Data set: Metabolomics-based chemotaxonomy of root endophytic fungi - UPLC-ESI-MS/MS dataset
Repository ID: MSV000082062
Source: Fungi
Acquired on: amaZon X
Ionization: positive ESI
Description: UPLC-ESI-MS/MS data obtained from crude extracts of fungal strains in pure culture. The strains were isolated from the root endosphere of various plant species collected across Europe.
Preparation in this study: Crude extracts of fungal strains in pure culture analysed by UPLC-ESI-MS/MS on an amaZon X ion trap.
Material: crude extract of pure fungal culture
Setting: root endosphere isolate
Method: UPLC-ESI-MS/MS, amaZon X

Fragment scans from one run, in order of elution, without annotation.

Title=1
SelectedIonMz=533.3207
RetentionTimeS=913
176.897  0.068, 206.928  0.115, 213.147  0.036, 253.026  1.000, 254.065  0.183, 254.249  0.117,
280.084  0.051, 320.964  0.054, 332.959  0.065, 351.115  0.043, 369.087  0.183, 369.973  0.145,
370.175  0.089, 370.991  0.081, 392.990  0.036, 428.022  0.184, 448.997  0.307, 450.027  0.219,
451.105  0.168, 451.961  0.043, 471.150  0.037, 473.272  0.073, 475.084  0.060, 476.240  0.036,
501.147  0.052, 517.116  0.058, 531.119  0.152, 531.328  0.243

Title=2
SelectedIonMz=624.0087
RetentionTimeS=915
191.084  0.248, 199.928  0.251, 202.022  0.278, 274.834  0.258, 284.866  0.667, 288.053  0.380,
312.147  0.207, 329.866  0.305, 342.972  0.551, 348.960  0.236, 367.148  0.242, 370.709  0.574,
389.959  0.574, 463.272  0.774, 509.216  0.507, 519.178  0.292, 534.429  0.394, 540.178  0.403,
543.304  0.784, 546.197  0.762, 547.116  0.322, 558.303  0.502, 563.271  0.270, 566.021  0.264,
579.022  0.409, 597.428  0.213, 607.554  1.000, 622.462  0.311

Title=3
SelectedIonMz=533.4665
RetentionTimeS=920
221.928  0.218, 240.866  0.134, 245.835  1.000, 247.959  0.581, 253.145  0.112, 254.084  0.214,
281.178  0.163, 283.022  0.402, 296.990  0.274, 318.928  0.213, 320.991  0.249, 336.053  0.321,
369.240  0.235, 371.208  0.128, 381.178  0.363, 384.084  0.365, 403.111  0.548, 430.959  0.248,
449.982  0.467, 450.180  0.354, 451.107  0.214, 471.085  0.326, 487.326  0.384, 514.901  0.200,
515.228  0.399, 516.211  0.184, 517.209  0.467, 531.128  0.398

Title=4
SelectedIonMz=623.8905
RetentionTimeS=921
254.966  0.300, 258.959  0.303, 271.022  0.256, 281.930  0.569, 287.037  0.561, 300.928  0.320,
321.934  0.458, 330.990  0.325, 343.022  0.573, 346.022  0.785, 351.992  0.275, 358.958  0.731,
367.209  0.243, 375.055  0.450, 395.127  0.681, 469.210  0.476, 513.991  0.514, 533.209  0.393,
540.060  1.000, 544.272  0.264, 548.271  0.283, 556.334  0.368, 579.273  0.262, 587.304  0.344,
589.470  0.250, 605.445  0.373, 611.527  0.281, 622.219  0.247

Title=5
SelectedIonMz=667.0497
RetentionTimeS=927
233.038  0.294, 271.836  0.394, 331.061  0.329, 343.772  0.341, 394.178  0.348, 408.022  0.287,
409.460  0.548, 437.989  0.610, 444.975  0.812, 465.961  0.312, 496.127  0.341, 517.241  0.309,
520.179  0.382, 524.240  0.418, 524.606  0.433, 525.272  0.501, 545.554  0.622, 554.647  0.403,
555.678  0.458, 561.253  0.480, 574.272  0.399, 587.468  0.329, 593.303  0.301, 603.241  0.300,
604.301  0.372, 609.479  0.388, 621.380  1.000, 640.804  0.320

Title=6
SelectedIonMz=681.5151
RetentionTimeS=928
252.991  0.179, 269.105  1.000, 271.055  0.511, 353.116  0.194, 359.022  0.181, 368.960  0.319,
375.084  0.156, 379.085  0.125, 429.178  0.284, 439.084  0.161, 454.981  0.279, 483.117  0.200,
487.178  0.269, 501.180  0.112, 509.178  0.138, 511.178  0.114, 549.148  0.167, 556.241  0.146,
583.148  0.278, 601.209  0.153, 601.401  0.144, 615.366  0.227, 617.522  0.135, 645.397  0.201,
658.584  0.637, 662.774  0.898, 667.709  0.140, 670.709  0.318

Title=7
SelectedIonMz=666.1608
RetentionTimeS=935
243.789  0.188, 244.926  0.341, 270.886  0.198, 311.147  0.202, 341.928  0.129, 365.897  0.141,
366.928  0.189, 392.866  0.362, 394.305  0.214, 429.241  0.180, 434.212  0.154, 436.334  0.168,
525.116  0.228, 534.085  0.182, 538.365  0.193, 545.680  0.301, 549.209  0.129, 564.397  0.251,
580.710  0.188, 586.302  0.177, 609.209  0.129, 611.742  0.216, 632.272  0.327, 646.335  0.218,
647.322  1.000, 648.453  0.451, 650.647  0.198, 664.268  0.353

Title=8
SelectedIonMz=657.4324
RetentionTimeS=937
244.053  0.096, 253.928  0.541, 301.028  0.147, 302.147  0.140, 307.178  0.108, 308.898  0.126,
317.050  0.204, 319.050  0.705, 326.928  0.112, 352.991  0.175, 373.867  0.292, 375.028  1.000,
388.286  0.121, 396.403  0.125, 419.130  0.155, 459.990  0.095, 463.272  0.169, 465.092  0.082,
491.033  0.221, 531.396  0.081, 558.023  0.154, 563.178  0.131, 576.306  0.099, 612.116  0.215,
612.347  0.086, 640.373  0.232, 655.356  0.427, 655.654  0.276

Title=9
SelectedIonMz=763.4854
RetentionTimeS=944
351.991  0.025, 411.999  0.039, 414.117  0.061, 429.369  0.044, 470.553  0.025, 495.303  0.041,
512.491  0.025, 523.803  0.025, 562.243  0.041, 564.745  0.072, 569.247  0.035, 575.584  0.033,
652.459  0.025, 662.428  0.036, 679.196  0.025, 680.961  0.036, 681.291  0.352, 681.890  0.133,
682.347  1.000, 683.320  0.306, 684.327  0.033, 729.404  0.039, 740.397  0.025

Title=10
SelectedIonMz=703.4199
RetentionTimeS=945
242.882  0.112, 256.897  0.248, 272.866  0.112, 293.053  0.248, 361.017  0.185, 397.209  0.134,
411.241  0.103, 418.948  1.000, 419.893  0.524, 425.209  0.160, 447.275  0.115, 477.054  0.150,
557.304  0.205, 561.240  0.194, 569.051  0.743, 569.274  0.827, 570.192  0.426, 621.397  0.546,
629.678  0.132, 632.709  0.273, 640.336  0.257, 643.459  0.111, 663.491  0.168, 684.335  0.214,
685.380  0.379, 686.397  0.135, 701.473  0.975, 701.715  0.404

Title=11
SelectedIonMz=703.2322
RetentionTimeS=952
216.834  0.051, 223.989  0.045, 262.897  0.068, 279.897  0.070, 341.208  0.054, 380.022  0.095,
383.053  0.064, 424.085  0.067, 446.682  0.297, 503.021  0.044, 531.053  0.078, 559.304  0.067,
561.271  0.057, 573.459  0.046, 581.209  0.074, 585.461  0.048, 587.239  0.049, 615.336  0.080,
617.305  0.052, 621.053  0.092, 630.272  0.147, 645.397  0.109, 655.147  0.099, 656.397  0.113,
683.022  0.165, 684.337  0.129, 685.147  0.071, 701.388  1.000

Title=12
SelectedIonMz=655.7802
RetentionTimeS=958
283.189  0.165, 314.109  0.166, 317.041  1.000, 323.341  0.079, 323.865  0.068, 338.991  0.063,
343.178  0.063, 371.010  0.448, 373.063  0.665, 377.079  0.053, 383.117  0.156, 385.178  0.055,
430.429  0.151, 443.179  0.121, 444.684  0.186, 470.053  0.068, 484.178  0.085, 487.240  0.109,
503.292  0.129, 557.147  0.077, 582.428  0.112, 592.522  0.084, 612.334  0.103, 627.272  0.062,
639.115  0.065, 639.453  0.095, 640.305  0.117, 654.241  0.155

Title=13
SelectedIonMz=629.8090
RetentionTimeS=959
293.052  0.051, 316.977  1.000, 318.027  0.173, 323.022  0.082, 331.147  0.251, 335.053  0.054,
360.116  0.118, 372.773  0.068, 373.091  0.437, 374.040  0.441, 375.022  0.157, 377.959  0.063,
420.897  0.114, 431.085  0.050, 456.085  0.052, 472.931  0.167, 488.116  0.199, 545.303  0.127,
546.491  0.135, 557.177  0.082, 565.240  0.068, 583.247  0.110, 585.209  0.131, 592.338  0.075,
601.179  0.066, 605.896  0.081, 610.847  0.294, 611.337  0.079

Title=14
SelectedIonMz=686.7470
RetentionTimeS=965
272.003  0.275, 330.366  0.163, 330.991  0.305, 349.959  0.342, 357.084  0.396, 362.960  0.601,
366.928  0.190, 393.020  0.109, 395.053  0.263, 401.178  0.155, 429.053  0.100, 447.084  0.160,
449.022  0.606, 497.459  0.200, 505.022  0.118, 516.177  0.157, 545.209  0.412, 569.302  0.094,
583.209  0.589, 603.211  0.128, 605.043  0.425, 621.303  0.133, 639.434  0.544, 640.366  0.163,
661.553  0.169, 667.606  0.303, 675.897  1.000, 680.335  0.183

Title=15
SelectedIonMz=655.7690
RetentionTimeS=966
203.147  0.132, 230.991  0.221, 310.959  0.149, 316.957  0.686, 317.159  0.249, 319.022  0.176,
320.896  0.086, 354.928  0.099, 370.996  0.307, 373.897  0.091, 397.054  0.622, 427.049  0.044,
428.147  0.167, 458.240  0.096, 495.208  0.076, 510.147  0.324, 529.178  0.196, 572.207  0.059,
578.584  0.071, 591.457  1.000, 595.368  0.125, 596.334  0.152, 611.316  0.183, 613.273  0.109,
620.366  0.225, 638.335  0.242, 639.018  0.031, 639.338  0.062

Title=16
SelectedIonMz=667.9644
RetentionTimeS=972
331.053  0.029, 390.929  0.030, 414.146  0.027, 415.116  0.054, 434.921  0.032, 449.304  0.038,
462.960  0.039, 466.179  0.027, 469.209  0.062, 483.089  0.067, 497.178  0.026, 499.303  0.063,
502.428  0.056, 531.178  0.050, 550.210  0.040, 584.147  0.075, 586.008  0.091, 586.276  0.377,
586.451  0.057, 587.385  1.000, 588.288  0.419, 588.838  0.056, 602.958  0.053, 604.271  0.026,
613.397  0.024, 625.303  0.029, 648.241  0.026, 666.459  0.026

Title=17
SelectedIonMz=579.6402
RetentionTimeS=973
226.913  0.754, 251.083  0.227, 252.022  0.557, 256.835  0.526, 270.959  1.000, 272.989  0.208,
298.022  0.299, 324.896  0.119, 330.991  0.470, 341.866  0.384, 348.928  0.568, 366.929  0.490,
450.236  0.125, 478.209  0.388, 482.148  0.251, 487.271  0.231, 498.173  0.422, 498.435  0.399,
504.084  0.924, 505.272  0.466, 509.178  0.168, 523.272  0.406, 532.375  0.175, 535.086  0.350,
549.491  0.256, 560.303  0.944, 561.131  0.487, 562.178  0.678

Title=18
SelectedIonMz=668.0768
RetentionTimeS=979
250.991  0.142, 277.085  0.133, 302.834  0.203, 308.990  0.236, 313.053  0.085, 354.960  0.188,
383.209  0.111, 406.303  0.198, 463.066  0.097, 464.084  0.149, 466.897  0.357, 501.083  0.053,
536.177  0.052, 539.146  0.103, 547.241  0.247, 557.117  0.134, 586.298  0.203, 587.298  1.000,
606.366  0.142, 607.147  0.092, 615.458  0.063, 622.427  0.053, 623.025  0.228, 623.342  0.113,
630.241  0.311, 631.147  0.180, 633.335  0.076, 634.646  0.083

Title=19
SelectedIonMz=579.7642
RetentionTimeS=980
198.928  0.688, 213.959  0.224, 270.868  0.822, 284.928  0.249, 314.865  0.262, 320.117  0.417,
327.085  0.361, 339.146  0.181, 348.835  0.438, 363.053  0.330, 368.991  0.647, 370.272  0.210,
404.836  0.385, 420.115  0.499, 446.084  0.186, 450.178  0.243, 493.147  0.328, 496.147  0.392,
498.218  0.250, 500.029  0.182, 502.215  0.484, 505.148  0.203, 509.152  1.000, 513.272  0.255,
533.084  0.289, 535.272  0.311, 545.241  0.291, 561.365  0.573

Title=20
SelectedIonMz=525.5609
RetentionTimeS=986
177.891  0.542, 214.865  0.329, 227.241  0.209, 231.959  0.834, 256.989  0.128, 268.178  0.491,
270.146  0.360, 271.092  0.411, 283.010  0.388, 285.209  0.248, 296.084  0.291, 299.088  0.501,
299.279  0.294, 299.741  0.346, 326.976  0.893, 359.084  0.408, 395.057  0.442, 425.001  1.000,
438.084  0.476, 479.240  0.226, 494.272  0.358, 497.178  0.137, 505.086  0.574, 507.150  0.341,
508.213  0.140, 509.096  0.587, 510.210  0.270, 523.429  0.381

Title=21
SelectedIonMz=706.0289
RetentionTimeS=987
256.959  0.599, 330.306  0.627, 392.147  0.539, 409.015  0.607, 418.491  0.595, 437.008  0.676,
447.043  0.876, 458.514  0.567, 466.037  0.610, 467.111  0.494, 495.053  0.520, 497.148  0.514,
504.098  0.619, 504.651  0.569, 525.609  0.709, 526.147  0.583, 546.285  0.570, 563.251  0.673,
587.166  0.643, 603.396  0.509, 611.773  0.841, 619.245  0.495, 632.252  0.496, 669.303  0.509,
679.344  1.000

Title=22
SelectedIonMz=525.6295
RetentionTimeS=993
144.933  0.168, 185.021  0.077, 189.084  0.181, 199.928  0.160, 221.835  0.373, 244.053  0.331,
254.928  0.193, 298.178  0.558, 302.868  0.315, 314.283  0.092, 324.052  0.112, 326.947  1.000,
328.022  0.412, 338.942  0.525, 340.085  0.389, 426.959  0.229, 441.870  0.620, 451.241  0.336,
479.086  0.209, 479.340  0.162, 481.147  0.247, 496.367  0.251, 507.178  0.301, 508.365  0.208,
509.053  0.350, 510.053  0.127, 523.365  0.388, 523.635  0.578

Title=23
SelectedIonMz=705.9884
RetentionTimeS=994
255.016  0.443, 273.006  0.789, 409.038  0.515, 410.053  0.518, 424.903  0.432, 436.991  0.613,
438.491  0.435, 447.034  0.458, 466.058  0.588, 487.116  1.000, 491.053  0.717, 504.335  0.637,
524.178  0.519, 525.225  0.889, 545.586  0.674, 553.199  0.467, 554.168  0.792, 555.241  0.515,
574.817  0.588, 582.741  0.415, 611.272  0.434, 642.366  0.411, 645.147  0.614, 679.307  0.543

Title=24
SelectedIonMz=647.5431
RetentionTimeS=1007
238.868  0.024, 242.914  0.029, 264.999  0.030, 382.460  0.021, 393.178  0.034, 527.235  1.000,
528.260  0.184, 529.169  0.022, 529.528  0.026, 543.341  0.032, 565.295  0.107, 566.279  0.023,
566.987  0.043, 567.306  0.153, 575.397  0.026, 629.254  0.034

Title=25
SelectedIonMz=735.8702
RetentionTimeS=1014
287.018  0.045, 297.867  0.039, 328.084  0.022, 392.943  0.023, 480.147  0.028, 491.272  0.026,
516.216  0.031, 521.741  0.052, 557.386  0.026, 571.164  0.023, 572.286  0.022, 589.485  0.039,
601.772  0.038, 615.363  1.000, 616.297  0.523, 616.501  0.102, 617.196  0.067, 617.435  0.033,
645.397  0.036, 649.178  0.022, 653.224  0.188, 654.329  0.072, 655.311  0.165, 678.365  0.032,
692.678  0.028, 719.137  0.026, 723.360  0.024, 727.866  0.022

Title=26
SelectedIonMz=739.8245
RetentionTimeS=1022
272.962  0.488, 438.116  0.490, 438.494  0.434, 447.022  0.525, 519.334  0.340, 533.241  0.464,
536.240  0.304, 542.428  0.417, 553.403  0.288, 558.484  0.301, 558.682  0.428, 570.086  0.437,
576.249  1.000, 600.479  0.549, 604.272  0.344, 615.282  0.333, 616.323  0.741, 617.305  0.284,
656.265  0.491, 656.961  0.305, 661.270  0.559, 662.585  0.324, 664.397  0.311, 693.522  0.419,
695.966  0.284, 715.123  0.632, 720.493  0.517, 721.449  0.390

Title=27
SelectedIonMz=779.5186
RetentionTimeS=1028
370.966  0.031, 493.470  0.024, 525.081  0.035, 537.334  0.023, 552.213  0.043, 578.303  0.026,
597.307  0.028, 610.522  0.025, 659.357  1.000, 660.459  0.366, 661.405  0.106, 665.584  0.023,
695.971  0.025, 698.552  0.026, 726.557  0.030, 730.241  0.024, 734.305  0.030, 742.772  0.055,
758.117  0.032, 762.514  0.046

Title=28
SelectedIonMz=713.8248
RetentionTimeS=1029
276.030  0.114, 347.085  0.077, 365.022  0.146, 371.866  0.237, 383.084  0.074, 433.090  1.000,
433.968  0.203, 434.146  0.130, 454.702  0.163, 463.114  0.056, 479.021  0.079, 489.240  0.078,
582.928  0.097, 585.390  0.073, 589.406  0.130, 590.648  0.055, 616.242  0.111, 629.929  0.114,
631.324  0.214, 633.272  0.243, 633.451  0.460, 654.896  0.084, 668.486  0.459, 671.267  0.167,
694.188  0.252, 694.447  0.093, 694.639  0.145, 695.372  0.095

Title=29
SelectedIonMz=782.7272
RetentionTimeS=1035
411.054  0.211, 465.772  0.076, 504.923  0.064, 540.553  0.437, 540.932  0.291, 585.334  1.000,
599.209  0.548, 612.428  0.313, 619.304  0.176, 638.865  0.253, 661.579  0.048, 669.392  0.357,
677.642  0.079, 679.241  0.100, 696.365  0.368, 698.614  0.133, 701.149  0.281, 701.483  0.407,
715.584  0.249, 719.709  0.294, 722.489  0.140, 724.428  0.589, 728.688  0.056, 763.159  0.992,
763.616  0.149, 766.210  0.287

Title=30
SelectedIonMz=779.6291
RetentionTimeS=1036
311.084  0.122, 362.803  0.144, 406.491  0.587, 442.971  0.166, 500.084  0.230, 514.209  0.158,
533.459  0.177, 584.991  0.316, 598.397  0.320, 600.376  0.192, 616.171  0.176, 635.334  0.177,
654.960  0.162, 659.475  1.000, 660.509  0.954, 661.399  0.180, 663.365  0.171, 669.429  0.303,
698.209  0.312, 714.116  0.182, 714.959  0.130, 715.742  0.241, 717.991  0.320, 718.285  0.105,
761.180  0.307, 761.370  0.449, 762.071  0.260, 771.523  0.207

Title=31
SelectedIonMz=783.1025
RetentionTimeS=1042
328.803  0.289, 410.137  0.031, 468.838  0.519, 499.085  0.252, 502.522  0.184, 532.708  0.125,
544.181  0.418, 546.177  0.160, 568.092  1.000, 647.923  0.061, 660.398  0.095, 710.334  0.115,
711.772  0.517, 723.048  0.111, 723.834  0.197, 725.491  0.236, 735.991  0.424, 738.429  0.338,
746.834  0.177, 752.352  0.027, 760.553  0.269, 761.739  0.128, 763.562  0.451, 764.566  0.481,
767.710  0.383, 781.584  0.092

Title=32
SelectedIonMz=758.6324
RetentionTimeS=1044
301.959  0.601, 313.241  0.213, 333.834  0.225, 476.084  0.215, 480.084  0.512, 505.241  0.207,
509.272  0.434, 552.990  0.590, 566.856  0.231, 575.240  0.313, 590.209  0.397, 603.022  0.344,
674.084  0.322, 675.000  0.430, 675.458  0.201, 682.240  0.371, 696.117  0.261, 697.340  1.000,
698.272  0.525, 699.179  0.279, 711.868  0.363, 716.241  0.387, 720.897  0.571, 721.771  0.224,
722.991  0.571, 739.412  0.360, 739.619  0.776, 740.893  0.494
